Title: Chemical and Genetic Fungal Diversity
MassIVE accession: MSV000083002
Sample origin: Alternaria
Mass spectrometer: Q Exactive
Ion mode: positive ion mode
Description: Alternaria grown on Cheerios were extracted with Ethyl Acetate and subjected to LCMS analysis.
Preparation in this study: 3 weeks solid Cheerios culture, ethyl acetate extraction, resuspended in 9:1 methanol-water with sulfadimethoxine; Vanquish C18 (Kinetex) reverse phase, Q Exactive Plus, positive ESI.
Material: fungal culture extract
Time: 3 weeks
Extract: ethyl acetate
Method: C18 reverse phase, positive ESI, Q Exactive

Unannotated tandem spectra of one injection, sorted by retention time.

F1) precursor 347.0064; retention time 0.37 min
56.9649 8
102.0911 7
167.0011 40
185.0117 100
192.9802 8
203.0220 17
210.9908 86
212.0703 12
229.0013 80
259.0276 8
262.9394 11
277.0375 31
280.9495 7
347.0056 18

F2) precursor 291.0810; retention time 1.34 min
90.9764 16
95.0853 5
223.0935 100
224.0968 5
229.0857 4
245.0789 13
273.0751 6
291.0847 7

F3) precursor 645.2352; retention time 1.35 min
245.0278 7
263.0388 46
281.0491 49
331.0644 8
343.0652 7
349.0759 7
409.1111 21
427.1219 54
428.1234 8
444.1356 7
445.1323 100
446.1350 15
463.1428 46
645.2363 46

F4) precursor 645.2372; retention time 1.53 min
263.0386 42
281.0490 32
331.0639 14
343.0636 10
349.0758 8
385.0734 11
409.1109 28
427.1214 71
428.1242 11
444.1354 8
445.1322 100
446.1348 16
463.1425 44
645.2350 15

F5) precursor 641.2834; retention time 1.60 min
239.0579 10
257.0689 45
273.0415 6
275.0794 15
387.1464 33
388.1505 4
405.1575 100
406.1613 12
421.1282 16
423.1700 19
439.1414 10
441.1781 24

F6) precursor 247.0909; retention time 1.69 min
62.9818 33
201.1115 4
229.0804 57
230.0840 3
247.0909 100

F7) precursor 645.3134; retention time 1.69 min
223.0627 5
241.0740 26
257.0690 8
259.0848 24
389.1622 100
390.1654 10
405.1601 7
406.1625 10
407.1728 56
408.1767 5
425.1849 18
443.1939 24

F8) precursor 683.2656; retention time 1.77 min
205.0830 13
207.0988 8
247.0907 5
279.0282 25
443.1110 6
445.1269 100
446.1301 12
463.1307 7

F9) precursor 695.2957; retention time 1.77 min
62.9818 5
207.0986 6
229.0805 18
247.0910 100
248.0944 7
269.0727 6
287.0833 12
327.0284 10
345.0391 7
471.1926 9
493.1198 8
511.1871 4
695.2932 20

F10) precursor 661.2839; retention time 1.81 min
257.0465 16
273.0411 5
297.0776 5
335.0934 6
403.1188 29
404.1262 5
405.1345 80
406.1373 10
421.1295 21
422.1330 7
423.1450 100
424.1483 14
440.1426 5
441.1540 11

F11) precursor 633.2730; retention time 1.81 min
149.0959 10
265.0544 22
393.1856 5
413.1413 43
414.1430 6
430.1573 6
431.1530 100
432.1557 14

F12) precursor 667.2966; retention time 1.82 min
263.0559 19
281.0666 19
299.0768 6
411.1443 9
429.1546 100
430.1582 13
447.1657 33
465.1758 17

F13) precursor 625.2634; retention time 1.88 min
255.0303 8
257.0463 23
273.0410 8
274.0489 8
297.0778 6
335.0925 10
403.1188 42
404.1211 6
405.1342 100
406.1369 11
421.1294 30
422.1368 41
423.1443 99
424.1472 11

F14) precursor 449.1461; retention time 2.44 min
81.0334 10
195.0323 8
213.0429 36
231.0537 7
239.0583 20
257.0692 45
267.0534 68
275.0792 5
285.0639 100
286.0675 7
308.0789 8
363.0999 6
385.1323 11
403.1422 20

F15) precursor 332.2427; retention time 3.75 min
109.1010 4
133.1009 5
151.1115 11
163.0723 100
177.0880 5
195.0986 29
207.0984 4
209.1142 9
225.1090 12
239.1246 35

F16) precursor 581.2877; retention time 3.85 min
173.0542 5
205.0808 13
249.1065 24
261.1065 22
293.1326 16
325.1585 5
337.1585 100
338.1613 10
369.1847 10
519.2498 23
551.2772 9

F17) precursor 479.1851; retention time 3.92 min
217.0803 38
249.1065 21
293.1325 11
417.1480 100
418.1510 13
443.2778 7
449.1737 33

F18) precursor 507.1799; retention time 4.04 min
177.0880 6
207.0985 5
261.1064 100
262.1092 5
323.1430 8
383.1063 36
415.1324 74
416.1355 7
445.1431 27
459.1586 21

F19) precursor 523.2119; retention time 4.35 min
161.0204 5
261.1064 78
262.1090 4
337.1584 100
338.1609 8
461.1740 98
462.1770 11

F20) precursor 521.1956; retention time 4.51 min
177.0879 19
207.0984 16
221.0417 4
261.1064 34
337.1585 100
338.1610 6
385.1588 8
459.1586 86
460.1613 9
491.1847 20

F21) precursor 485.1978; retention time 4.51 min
109.0282 13
137.0230 7
163.0722 100
167.0334 7
177.0879 69
207.0984 33
255.0980 8
299.0880 13
329.0983 52
331.1139 11
347.1088 18
361.1245 27
391.1350 39
405.1506 10

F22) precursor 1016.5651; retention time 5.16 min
164.1428 7
406.2294 10
503.3187 10
519.3135 28
636.3694 14
666.3810 9
682.3746 29
793.4427 9
809.4377 47
810.4407 11
879.5154 48
880.5184 13
972.5731 100
973.5759 30

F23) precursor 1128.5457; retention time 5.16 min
364.1828 10
461.2717 12
477.2664 30
624.3335 12
640.3285 35
767.3906 10
837.4680 10
921.4177 44
922.4206 10
930.5269 12
991.4954 46
992.4982 11
1084.5530 100
1085.5560 33

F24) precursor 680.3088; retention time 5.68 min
254.0653 14
288.0521 10
336.0752 11
364.0710 11
412.1554 39
421.1411 13
438.1431 17
440.1885 11
465.1304 100
466.1331 13
609.2595 67
610.2628 15
637.2911 20
680.3036 27

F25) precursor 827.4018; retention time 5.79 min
377.1425 5
437.1918 15
438.1945 7
463.2145 8
477.1932 9
507.2009 5
545.2566 29
563.2660 56
564.2687 9
741.3284 6
791.3795 4
809.3903 27
810.3923 9
827.4012 100

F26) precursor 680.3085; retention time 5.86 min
288.0520 9
336.0759 9
364.0706 12
412.1558 39
421.1407 15
438.1432 18
440.1876 13
442.2033 9
465.1307 100
466.1333 14
609.2596 58
610.2626 13
637.2911 19
680.3081 24

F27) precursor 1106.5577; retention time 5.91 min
86.0962 19
317.1849 43
335.1953 67
448.2791 48
476.2739 48
519.3163 19
547.3113 100
548.3145 15
632.3988 19
660.3942 43
807.4614 29
952.5355 13
1088.5510 15
1106.5620 80

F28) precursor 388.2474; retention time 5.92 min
72.0443 6
173.1321 5
214.1068 11
215.1103 5
234.1483 9
260.1273 7
262.1431 13
300.1584 4
314.1744 8
358.2269 6
369.2602 5
370.2362 60
371.2401 9
388.2429 100

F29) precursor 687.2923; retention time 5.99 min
121.1009 5
167.1062 12
177.0878 13
197.1167 28
207.0984 11
337.1581 5
489.2417 100
490.2445 14
521.2681 6
613.2932 6
687.2926 82

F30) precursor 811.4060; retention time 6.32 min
377.1418 6
463.2142 9
477.1938 11
507.2008 6
545.2562 34
546.2584 6
548.2934 5
550.2583 4
563.2664 72
564.2695 14
725.3348 4
793.3964 18
794.4001 6
811.4069 100

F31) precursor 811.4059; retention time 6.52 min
377.1412 7
394.2082 6
463.2139 9
477.1912 9
527.2469 6
545.2565 34
546.2577 6
563.2663 61
564.2695 11
695.3589 6
725.3341 6
793.3982 28
794.4009 9
811.4082 100

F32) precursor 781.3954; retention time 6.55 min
184.0730 10
261.1567 6
360.2245 15
376.2218 6
449.1984 13
521.2597 7
531.2388 28
534.2773 11
549.2505 100
550.2532 18
592.3056 12
698.3467 7
763.3832 11
781.3956 68

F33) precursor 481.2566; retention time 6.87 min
69.0334 7
139.0387 8
163.0385 10
255.1735 5
301.1581 9
305.1526 5
307.1319 19
329.1531 8
379.1904 5
391.1883 11
445.2346 7
463.2458 14
464.2488 5
481.2531 100

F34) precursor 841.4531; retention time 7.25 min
490.2656 13
536.2736 4
545.2563 21
563.2665 36
564.2688 5
576.3389 8
605.2936 7
623.3018 9
705.3444 6
709.3745 4
723.3548 11
823.4430 34
824.4449 8
841.4523 100

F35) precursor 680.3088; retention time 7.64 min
254.0652 96
270.0602 18
288.0518 11
364.0705 13
412.1555 39
421.1405 14
438.1428 21
440.1880 13
465.1303 100
466.1331 14
609.2594 74
610.2627 15
637.2910 22
680.3077 29

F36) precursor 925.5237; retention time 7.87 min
229.0678 10
273.0576 9
474.2573 100
475.2606 16

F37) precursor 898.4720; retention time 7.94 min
398.1401 80
412.1565 100
465.1303 58
470.1974 81
484.2132 81
486.2523 39
488.2080 50
502.2238 49
609.2596 55
680.3085 46
683.2951 32
827.4263 85
855.4564 33
898.4762 93

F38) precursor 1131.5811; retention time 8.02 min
412.1556 76
430.1661 24
465.1303 28
484.2128 82
501.2163 26
502.2232 60
525.2397 34
697.3114 23
769.3826 26
841.4398 54
869.4723 21
912.4908 100
913.4935 25
1131.5775 72

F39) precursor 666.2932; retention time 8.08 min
240.0860 24
398.1400 26
407.1250 14
412.1563 15
424.1274 24
426.1736 10
433.1006 10
451.1148 100
452.1177 12
465.1302 12
595.2447 97
596.2477 21
623.2750 28
666.2932 40

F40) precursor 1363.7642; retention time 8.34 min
412.1554 31
430.1664 10
465.1300 7
484.2127 37
501.2158 9
502.2232 27
525.2396 15
697.3108 12
769.3833 14
841.4400 20
869.4720 8
912.4903 19
935.4799 7
1363.7645 100

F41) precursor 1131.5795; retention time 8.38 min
412.1555 72
430.1661 23
465.1301 29
484.2126 84
501.2163 23
502.2233 54
525.2396 30
697.3109 21
769.3831 23
841.4401 52
869.4713 19
912.4907 100
913.4935 25
1131.5775 72

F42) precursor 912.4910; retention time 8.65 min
410.1396 24
412.1556 91
430.1660 31
484.2128 100
485.2180 20
501.2160 37
502.2233 70
525.2394 21
697.3112 15
769.3835 15
841.4404 49
842.4439 16
869.4727 18
912.4914 57

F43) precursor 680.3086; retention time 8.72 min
288.0519 10
336.0755 10
364.0705 13
412.1554 38
421.1403 13
438.1429 20
440.1879 11
447.1174 11
465.1304 100
466.1332 13
609.2595 71
610.2626 15
637.2912 22
680.3083 28

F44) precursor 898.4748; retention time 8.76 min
398.1401 84
412.1572 80
470.1973 88
484.2132 85
487.2000 38
488.2078 62
501.2165 36
502.2239 53
511.2241 41
525.2396 37
683.2952 37
827.4260 100
855.4570 36
898.4751 100

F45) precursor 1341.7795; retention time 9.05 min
412.1556 41
430.1660 15
484.2127 50
485.2170 15
501.2160 23
502.2227 38
525.2393 22
697.3109 15
769.3832 15
841.4402 41
842.4437 25
869.4722 14
912.4908 100
913.4937 66

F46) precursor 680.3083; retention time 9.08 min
288.0521 10
336.0754 10
364.0704 12
412.1555 38
421.1405 14
438.1428 19
440.1877 11
447.1180 12
465.1303 100
466.1327 12
609.2592 76
610.2624 16
637.2906 23
680.3082 29

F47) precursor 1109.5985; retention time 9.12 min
412.1555 63
430.1664 25
438.1410 18
440.1882 17
465.1303 96
483.2057 28
484.2130 36
501.2158 52
502.2239 21
609.2582 100
637.2906 33
680.3083 77
894.4796 36
912.4914 39

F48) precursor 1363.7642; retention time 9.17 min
412.1554 32
430.1661 10
465.1301 7
484.2127 38
501.2159 10
502.2234 25
525.2394 17
697.3108 13
769.3831 13
841.4399 22
869.4718 9
912.4906 19
935.4803 7
1363.7645 100

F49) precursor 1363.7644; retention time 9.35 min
412.1554 40
430.1660 13
465.1303 9
484.2126 48
501.2159 11
502.2231 31
525.2394 20
697.3102 14
769.3829 16
841.4398 23
869.4710 10
912.4903 21
935.4805 8
1363.7640 100

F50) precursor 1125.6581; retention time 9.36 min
85.0271 2
91.0376 2
97.0270 2
347.0934 6
365.1028 2
509.1460 6
521.3066 7
527.1548 2
567.1868 5
683.3564 3
801.5449 3
845.4091 34
846.4124 7
1125.6505 100

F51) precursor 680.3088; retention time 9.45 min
336.0758 9
364.0706 13
412.1556 38
421.1407 15
438.1433 24
440.1879 13
442.2029 10
447.1170 10
465.1305 100
466.1334 13
609.2596 93
610.2626 20
637.2909 28
680.3088 44

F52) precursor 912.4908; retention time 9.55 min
410.1395 24
412.1555 95
430.1659 33
483.2049 17
484.2127 100
485.2177 18
501.2158 44
502.2230 74
525.2395 20
769.3835 16
841.4399 54
842.4438 18
869.4716 19
912.4907 61

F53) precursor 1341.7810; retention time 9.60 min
412.1555 36
430.1663 13
483.2055 8
484.2129 44
501.2158 20
502.2232 29
525.2394 19
697.3105 14
769.3824 14
841.4400 39
869.4719 13
894.4802 11
912.4907 100
913.4935 20

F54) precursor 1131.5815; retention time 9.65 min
412.1557 69
430.1664 24
465.1307 31
484.2129 78
501.2165 26
502.2234 57
525.2398 40
609.2597 21
697.3109 22
769.3832 30
841.4402 61
912.4911 100
913.4948 28
1131.5776 80

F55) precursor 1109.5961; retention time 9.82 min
412.1555 68
430.1659 31
440.1869 22
465.1303 97
483.2055 26
484.2127 39
501.2161 60
502.2228 22
609.2584 100
637.2899 28
680.3079 68
841.4393 21
894.4796 45
912.4915 39

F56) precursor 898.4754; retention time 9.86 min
398.1402 89
412.1576 79
470.1975 87
484.2132 91
487.2000 38
488.2075 58
501.2175 32
502.2233 56
511.2241 41
525.2396 42
827.4260 100
828.4290 36
855.4571 39
898.4745 100

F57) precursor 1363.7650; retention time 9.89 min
410.1391 8
412.1555 39
430.1660 12
465.1300 9
484.2128 46
501.2161 10
502.2234 29
525.2396 18
697.3108 13
769.3831 14
841.4401 21
869.4722 9
912.4908 19
1363.7650 100

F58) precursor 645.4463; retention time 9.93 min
119.0464 1
134.0335 2
176.0802 2
177.0878 1
205.0830 14
206.0860 1
221.0779 1
289.1401 1
358.2102 2
463.3530 2
507.3430 2
645.4464 100

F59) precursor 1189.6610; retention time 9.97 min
518.2070 5
529.1984 16
545.1923 8
570.2245 4
671.3122 24
672.3162 7
689.3219 21
690.3277 5
712.3401 8
742.3619 17
743.3652 5
760.3704 100
761.3735 25

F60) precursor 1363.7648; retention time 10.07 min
410.1391 6
412.1554 29
430.1659 10
465.1303 7
484.2126 36
501.2159 10
502.2232 24
525.2393 17
697.3103 13
769.3825 13
841.4396 21
869.4716 9
912.4904 19
1363.7640 100
